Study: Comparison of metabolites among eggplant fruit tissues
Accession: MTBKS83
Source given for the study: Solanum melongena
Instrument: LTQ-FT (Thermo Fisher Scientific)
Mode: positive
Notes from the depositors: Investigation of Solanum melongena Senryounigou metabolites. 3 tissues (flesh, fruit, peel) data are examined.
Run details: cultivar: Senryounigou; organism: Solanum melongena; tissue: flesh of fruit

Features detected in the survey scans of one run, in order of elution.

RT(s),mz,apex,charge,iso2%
1752,266.232,2.3e3,-,-
1752,626.280,1.6e3,-,-
1752,559.342,7.7e2,-,-
1752,677.286,7.1e2,-,-
1752,304.643,5.3e2,-,-
1752,405.208,4.5e2,-,-
1755,678.321,1.6e3,-,-
1755,810.395,1.6e3,-,-
1755,573.354,1.3e3,-,-
1755,266.227,8.4e2,-,-
1755,694.309,6.7e2,-,-
1755,625.247,6.3e2,-,-
1758,706.364,1.5e3,-,-
1758,391.274,5.2e2,-,-
1760,671.328,1.6e3,-,-
1760,653.318,1.3e3,-,-
1763,377.041,1.9e3,-,-
1763,379.030,5.7e2,-,-
1768,608.274,9.3e2,-,-
1768,811.354,7.0e2,-,-
1768,610.270,6.7e2,-,-
1768,304.648,6.3e2,-,-
1770,376.019,2.2e3,-,-
1770,609.229,1.6e3,-,-
1770,609.242,1.6e3,-,-
1770,377.043,1.5e3,-,-
1770,380.023,1.2e3,-,-
1770,1123.553,9.0e2,-,-
1770,377.048,8.6e2,-,-
1770,117.589,6.5e2,-,-
1770,811.944,5.5e2,-,-
1770,304.628,3.8e2,-,-
1773,1123.703,2.7e3,-,-
1773,198.186,7.1e2,-,-
1773,378.008,5.9e2,-,-
1775,376.053,8.0e2,-,-
1775,540.930,5.2e2,-,-
1778,1139.567,8.2e2,-,-
1778,607.265,7.8e2,-,-
1778,188.018,7.4e2,-,-
1778,1142.655,6.9e2,-,-
1778,810.310,6.5e2,-,-
1778,540.908,4.5e2,-,-
1781,1123.807,7.7e2,-,-
1783,540.593,7.7e2,-,-
1783,810.293,5.9e2,-,-
1786,249.206,1.5e3,-,-
1786,405.203,1.2e3,-,-
1786,1124.512,8.4e2,-,-
1786,1124.561,8.3e2,-,-
1786,405.448,8.0e2,-,-
1786,677.285,7.5e2,-,-
1786,552.355,6.9e2,-,-
1788,694.343,2.8e3,1,-
1788,235.177,2.3e3,-,-
1788,811.443,1.3e3,-,-
1788,1118.598,1.1e3,-,-
1788,1103.754,9.3e2,-,-
1788,1120.781,7.4e2,-,-
1788,810.984,5.2e2,-,-
1791,647.307,1.4e3,-,-
1791,1124.735,1.1e3,-,-
1791,377.043,1.1e3,-,-
1791,1104.688,7.3e2,-,-
1791,324.207,6.9e2,-,-
1791,1119.666,6.5e2,-,-
1791,266.227,5.9e2,-,-
1794,812.420,8.3e2,-,-
1794,559.343,8.2e2,-,-
1794,309.998,7.4e2,-,-
1794,609.206,5.3e2,-,-
1796,610.234,1.0e3,-,-
1796,1102.539,9.8e2,-,-
1796,469.368,7.2e2,-,-
1796,378.056,6.6e2,-,-
1796,1132.704,5.5e2,-,-
1799,236.180,6.1e2,-,-
1802,550.325,1.7e3,-,-
1802,405.197,1.0e3,-,-
1802,610.310,1.0e3,-,-
1802,1123.810,8.6e2,-,-
1802,235.169,6.8e2,-,-
1804,1140.618,1.3e3,-,-
1804,266.235,1.0e3,-,-
1807,575.370,2.0e3,1,-
1807,541.615,9.4e2,-,-
1807,551.340,7.5e2,-,-
1807,376.014,5.9e2,-,-
1810,1119.695,2.4e3,-,-
1810,609.320,9.2e2,-,-
1810,224.186,9.0e2,-,-
1810,378.008,5.3e2,-,-
1812,665.317,2.4e3,1,-
1812,378.016,2.1e3,-,-
1812,696.393,1.5e3,-,-
1812,653.317,1.1e3,-,-
1812,1119.556,8.3e2,-,-
1812,1124.596,7.8e2,-,-
1812,680.319,7.0e2,-,-
1812,550.827,7.0e2,-,-
